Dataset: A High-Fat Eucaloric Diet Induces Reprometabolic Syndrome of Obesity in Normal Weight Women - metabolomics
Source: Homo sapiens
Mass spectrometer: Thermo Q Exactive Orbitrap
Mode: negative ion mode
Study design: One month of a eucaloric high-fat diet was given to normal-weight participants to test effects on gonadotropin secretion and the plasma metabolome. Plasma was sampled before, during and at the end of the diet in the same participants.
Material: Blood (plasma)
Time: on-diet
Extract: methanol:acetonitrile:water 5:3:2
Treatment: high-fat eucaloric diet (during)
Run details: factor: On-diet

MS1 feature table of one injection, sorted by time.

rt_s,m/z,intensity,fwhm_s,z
129,211.134,3.1e5,3,-
129,475.328,8.7e4,2,-
129,842.592,6.5e4,8,-
129,285.186,1.7e5,4,-
129,237.111,1.1e5,2,-
129,327.218,9.4e4,7,-
129,127.014,4.1e4,1,-
130,229.181,3.1e5,8,1
130,283.110,7.1e4,3,-
130,479.119,5.6e4,4,-
130,487.420,1.0e5,3,-
130,297.207,7.8e4,5,-
130,110.023,7.5e4,34,-
130,377.255,4.8e4,6,-
130,285.207,3.2e5,2,-
130,433.152,1.7e5,10,-
130,225.111,1.6e5,2,-
130,463.329,9.1e4,2,-
130,329.176,8.0e4,3,-
130,267.197,6.6e4,3,-
130,139.061,5.3e4,3,-
131,490.149,2.5e5,11,-
131,371.244,1.2e5,3,-
131,197.097,6.1e4,1,-
131,418.271,9.2e4,12,-
131,506.137,5.7e4,12,-
131,91.020,1.4e5,1,-
132,739.512,1.8e5,14,-
132,505.160,1.2e5,9,-
132,225.149,1.2e5,3,-
132,467.252,9.8e4,26,-
132,343.268,9.1e4,16,-
132,819.595,5.3e4,3,-
132,297.047,2.0e5,2,-
132,253.181,1.8e5,2,-
132,359.084,1.5e5,2,-
132,102.955,1.1e5,17,-
132,152.082,8.6e4,4,-
132,141.066,8.4e4,4,-
132,203.057,7.3e4,2,-
132,595.495,7.0e4,5,-
132,134.046,6.5e4,21,-
132,105.044,4.5e5,4,-
132,96.055,3.4e5,4,-
132,210.078,3.1e5,2,-
132,104.024,3.1e5,4,-
132,216.089,2.3e5,1,-
132,122.071,2.2e5,2,-
132,80.024,2.2e5,4,-
132,191.093,2.1e5,2,-
132,792.578,1.8e5,24,-
132,131.043,1.6e5,2,-
132,121.059,1.5e5,4,-
132,199.098,1.1e5,2,-
132,93.044,1.1e5,4,-
132,176.057,1.0e5,3,-
132,229.084,1.0e5,3,-
132,110.071,9.7e4,4,-
132,115.014,8.7e4,3,-
132,158.054,8.6e4,2,-
132,129.045,8.5e4,2,-
132,151.070,7.9e4,3,-
132,131.060,7.6e4,3,-
132,170.072,7.1e4,4,-
132,126.030,6.6e4,7,-
132,124.058,6.6e4,3,-
132,112.039,6.6e4,4,-
132,137.054,6.4e4,1,-
132,132.019,6.4e4,4,-
133,773.533,3.1e5,23,-
133,701.534,1.1e5,29,-
133,411.385,1.1e5,5,-
133,87.839,1.0e5,9,-
133,724.529,7.4e4,15,-
133,740.521,6.7e4,12,-
133,767.543,6.5e4,4,-
133,749.533,4.5e5,25,-
133,738.509,3.9e5,23,-
133,329.234,6.2e4,7,-
134,257.176,3.7e5,2,-
134,413.166,2.4e5,9,-
134,504.164,2.1e5,10,-
134,315.254,2.0e5,3,-
134,449.295,2.0e5,16,-
134,255.197,1.8e5,8,-
134,459.273,1.5e5,2,-
134,487.274,1.3e5,2,-
134,531.249,1.3e5,21,-
134,157.086,8.5e4,2,-
134,799.559,8.2e4,1,-
134,223.028,7.9e4,3,-
134,653.359,7.8e4,6,-
134,594.376,7.2e4,4,-
134,842.593,6.7e4,4,-
134,340.204,6.4e4,2,-
134,345.283,5.7e4,2,-
134,742.540,3.4e5,23,-
134,545.264,1.3e5,24,-
134,421.300,1.1e5,18,-
134,818.591,1.1e5,19,-
134,299.223,1.0e5,2,-
134,717.528,8.6e4,13,-
134,323.223,6.8e4,4,-
134,112.987,6.1e4,1,-
134,381.196,5.8e4,1,-
134,536.382,5.4e4,2,-
134,377.255,4.9e4,1,-
134,453.323,3.3e5,3,1
134,817.581,1.3e5,26,-
134,87.839,1.2e5,22,-
134,723.518,8.6e4,17,-
134,406.308,8.4e4,8,-
134,793.548,6.8e4,8,-
134,367.262,5.2e4,2,-
135,501.435,2.9e5,2,1
135,477.344,2.5e5,2,-
135,239.126,2.2e5,2,-
135,481.354,1.5e5,3,-
135,579.412,1.5e5,2,-
135,611.406,1.5e5,6,-
135,221.154,2.4e5,3,-
135,293.213,1.7e5,3,-
135,253.142,1.0e5,2,-
135,617.483,5.9e4,3,-
136,237.149,2.3e5,2,-
136,267.197,1.5e5,4,-
136,367.214,3.6e5,13,-
136,405.305,3.4e5,16,-
136,337.239,5.7e4,3,-
136,451.293,4.9e4,4,-
136,126.030,7.2e4,5,-
137,363.255,1.2e5,3,-
137,238.110,1.1e5,9,-
137,172.087,9.5e4,3,-
137,228.125,9.1e4,3,-
137,139.061,8.6e4,3,-
137,258.100,7.1e4,3,-
137,162.030,6.9e4,4,-
137,106.036,1.5e5,4,-
137,775.548,7.7e4,15,-
137,135.075,7.1e4,5,-
138,431.318,1.5e5,5,-
138,233.155,3.9e5,2,-
138,112.050,2.1e5,15,-
138,429.301,1.1e5,1,-
138,94.028,9.4e4,16,-
138,247.170,1.8e5,2,-
138,134.046,7.7e4,8,-
138,129.029,6.5e4,3,-
138,112.039,6.3e4,6,-
138,605.428,6.3e4,2,-
139,263.105,1.1e5,9,-
139,267.100,9.4e4,5,-
139,343.171,8.3e4,10,-
139,188.082,7.1e4,3,-
139,198.157,3.6e5,3,-
139,166.040,3.1e5,2,-
139,149.009,2.1e5,2,-
139,433.103,1.6e5,1,-
139,387.098,1.3e5,2,-
139,325.239,8.1e4,3,-
139,72.992,1.0e5,8,-
139,545.210,8.1e4,9,-
139,110.023,7.6e4,3,-
139,116.932,6.8e4,8,-
140,313.239,4.2e5,4,1
140,527.450,9.8e4,2,-
140,215.010,8.6e4,31,-
140,803.565,8.1e4,3,-
140,339.254,1.0e5,4,-
140,495.318,8.3e4,7,-
140,339.236,7.3e4,5,-
140,740.521,6.1e4,3,-
140,392.292,6.1e4,3,-
141,295.228,4.2e5,6,-
141,341.174,2.1e5,13,-
141,101.034,8.7e4,5,-
141,587.239,8.2e4,19,-
141,702.598,7.9e4,9,-
141,357.247,7.3e4,4,-
141,617.483,5.9e4,5,-
141,283.228,1.2e5,2,-
141,367.225,7.6e4,6,-
141,521.259,1.6e5,24,-
141,250.085,1.1e5,9,-
141,688.582,1.0e5,25,-
141,551.363,7.5e4,3,-
141,717.528,7.2e4,3,-
141,767.542,6.7e4,4,-
141,363.255,6.6e4,2,-
142,861.550,6.9e4,3,-
142,250.145,4.3e5,2,-
142,157.086,6.0e4,5,-
142,208.062,8.7e4,5,-
142,139.070,8.0e4,6,-
142,135.038,7.9e4,5,-
142,126.066,7.3e4,9,-
143,489.359,1.0e5,2,-
143,793.550,9.1e4,6,-
143,116.931,6.5e4,2,-
143,290.116,9.7e4,7,-
143,144.043,8.2e4,3,-
143,168.077,7.7e4,3,-
143,218.068,1.0e5,4,-
143,159.938,6.6e4,2,-
144,594.376,7.6e4,5,-
144,470.286,2.6e5,17,-
144,257.212,2.3e5,6,-
144,527.254,2.1e5,18,-
144,481.354,1.7e5,4,-
144,776.560,1.0e5,24,-
144,141.066,9.3e4,7,-
144,549.290,9.1e4,15,-
144,171.102,8.6e4,6,-
144,535.407,7.9e4,11,-
145,743.544,1.5e5,5,-
145,292.132,1.3e5,8,-
145,177.041,9.5e4,9,-
145,97.003,8.9e4,5,-
145,387.294,8.4e4,12,-
145,256.096,7.6e4,2,-
145,149.082,3.7e5,2,-
145,122.071,3.1e5,2,-
145,241.121,2.9e5,2,-
145,175.098,2.8e5,2,-
145,111.055,2.2e5,25,-
145,267.158,2.0e5,2,-
145,163.098,1.6e5,6,-
145,148.087,1.4e5,11,-
145,267.112,1.1e5,7,-
145,271.132,1.0e5,8,-
145,135.074,8.7e4,6,-
145,232.120,8.7e4,9,-
145,123.030,8.2e4,6,-
145,213.097,7.4e4,4,-
145,116.034,7.0e4,2,-
145,216.853,7.0e4,6,-
145,84.020,6.9e4,2,-
145,529.466,4.2e5,2,1
145,299.259,4.1e5,5,-
145,607.444,3.2e5,2,1
145,361.278,1.3e5,26,-
146,525.202,3.9e5,25,-
146,275.202,2.9e5,1,-
146,779.518,2.2e5,13,-
146,509.261,1.6e5,15,-
146,377.274,1.4e5,25,-
146,463.344,1.4e5,12,-
146,781.520,7.4e4,4,-
146,492.282,1.7e5,15,-
146,375.319,8.1e4,4,-
147,176.093,3.6e5,6,-
147,215.105,3.6e5,4,-
147,214.109,3.3e5,4,-
147,299.202,3.0e5,2,-
147,254.116,3.0e5,4,-
147,202.109,2.8e5,4,-
147,226.110,2.5e5,4,-
147,174.066,2.4e5,6,-
147,110.071,2.3e5,4,-
147,170.071,2.3e5,3,-
147,176.082,2.0e5,4,-
147,279.111,1.9e5,4,-
147,268.132,1.9e5,6,-
147,229.121,1.7e5,4,-
147,160.087,1.6e5,6,-
147,633.459,1.6e5,3,-
147,389.258,1.5e5,6,-
147,269.116,1.4e5,12,-
147,238.110,1.4e5,7,-
147,513.238,1.3e5,15,-
147,256.132,1.1e5,5,-
147,256.095,1.0e5,3,-
147,284.127,9.7e4,8,-
147,235.074,9.6e4,3,-
147,317.127,9.5e4,5,-
147,154.040,9.1e4,7,-
147,228.125,8.5e4,3,-
147,481.302,8.4e4,2,-
147,304.132,8.3e4,3,-
147,294.148,7.2e4,2,-
147,285.111,7.1e4,3,-
147,136.087,6.8e4,2,-
147,211.098,6.4e4,2,-
147,555.482,1.9e5,3,-
147,215.093,1.5e5,4,-
147,780.520,1.3e5,16,-
147,209.083,1.3e5,4,-
147,151.070,1.3e5,27,-
147,245.116,1.2e5,41,-
147,268.096,1.1e5,15,-
147,521.389,9.8e4,5,-
147,594.376,9.0e4,2,-
147,204.077,7.7e4,3,-
147,657.336,7.0e4,3,-
148,203.104,1.2e5,19,-
148,147.074,1.2e5,8,-
148,208.063,1.1e5,3,-
148,186.086,9.9e4,5,-
148,281.116,7.4e4,3,-
148,282.148,6.6e4,3,-
148,223.028,1.5e5,2,-
148,259.095,7.6e4,3,-
148,417.302,7.3e4,2,-
148,483.369,1.1e5,3,-
149,187.098,3.2e5,4,-
149,253.121,2.6e5,4,-
149,242.116,2.3e5,3,-
149,129.045,1.8e5,4,-
149,276.101,1.4e5,6,-
149,190.109,1.3e5,11,-
149,341.270,1.1e5,4,-
149,267.112,1.1e5,3,-
149,144.043,8.8e4,7,-
149,205.109,7.9e4,6,-
149,234.099,7.0e4,2,-
149,129.975,6.9e4,3,-
149,125.071,6.6e4,3,-
149,112.039,6.4e4,2,-
149,535.274,1.4e5,22,-
149,164.057,1.1e5,14,-
149,392.292,9.8e4,3,-
149,495.318,7.3e4,4,-
149,472.258,6.8e4,4,-
149,207.105,6.7e4,4,-
149,101.023,7.2e4,5,-
150,215.010,7.6e4,7,-
150,861.550,6.4e4,2,-
151,409.262,1.2e5,21,-
151,298.247,1.1e5,2,-
151,389.344,6.9e4,2,-
151,217.120,8.5e4,6,-
151,141.029,6.0e4,2,-
151,84.021,7.1e4,3,-
151,116.034,6.9e4,2,-
152,465.359,1.6e5,3,-
152,517.390,1.5e5,2,-
152,437.328,1.1e5,4,-
152,106.036,2.7e5,7,-
152,154.040,1.2e5,4,-
152,256.132,1.0e5,6,-
152,211.099,7.5e4,3,-
152,323.223,3.3e5,2,-
152,685.491,3.0e5,2,1
152,345.205,2.8e5,2,-
152,373.206,1.6e5,2,-
152,489.359,1.3e5,5,-
152,141.066,9.6e4,8,-
152,230.068,8.8e4,10,-
152,359.221,8.1e4,1,-
152,143.070,7.8e4,4,-
152,347.263,7.7e4,8,-
153,509.385,1.0e5,1,-
153,735.507,9.2e4,1,-
153,108.046,8.4e4,6,-
153,451.343,8.0e4,3,-
153,171.102,2.8e5,3,-
154,239.202,2.7e5,4,-
154,139.050,2.0e5,25,-
154,526.203,1.3e5,27,-
154,94.028,1.1e5,12,-
154,495.318,1.1e5,3,-
154,124.058,1.1e5,27,-
154,443.317,1.0e5,3,-
154,776.559,7.7e4,2,-
154,166.061,2.4e5,7,-
154,75.007,1.1e5,8,-
155,157.086,1.4e5,3,-
155,481.303,9.3e4,7,-
155,313.239,9.2e4,4,-
155,296.127,1.3e5,26,-
155,135.038,1.1e5,17,-
155,213.097,1.1e5,9,-
155,214.085,1.1e5,6,-
155,178.081,9.8e4,7,-
155,259.095,9.5e4,9,-
155,256.095,9.1e4,5,-
155,188.082,8.5e4,3,-
155,295.143,8.4e4,6,-
155,125.071,7.9e4,7,-
155,203.068,7.5e4,5,-
155,112.039,7.3e4,5,-
156,265.218,1.2e5,2,-
156,387.294,1.4e5,9,-
156,184.070,9.2e4,3,-
156,178.061,3.3e5,16,-
156,117.044,2.9e5,26,-
156,81.044,2.9e5,27,-
156,180.077,2.3e5,25,-
156,137.082,1.4e5,23,-
156,162.086,1.3e5,11,-
156,192.088,1.0e5,25,-
156,267.100,1.0e5,6,-
156,113.071,8.6e4,4,-
156,110.023,8.0e4,15,-
156,220.084,7.9e4,2,-
156,419.317,7.6e4,3,-
157,164.082,3.4e5,38,-
157,197.083,3.0e5,3,-
157,93.044,2.3e5,8,-
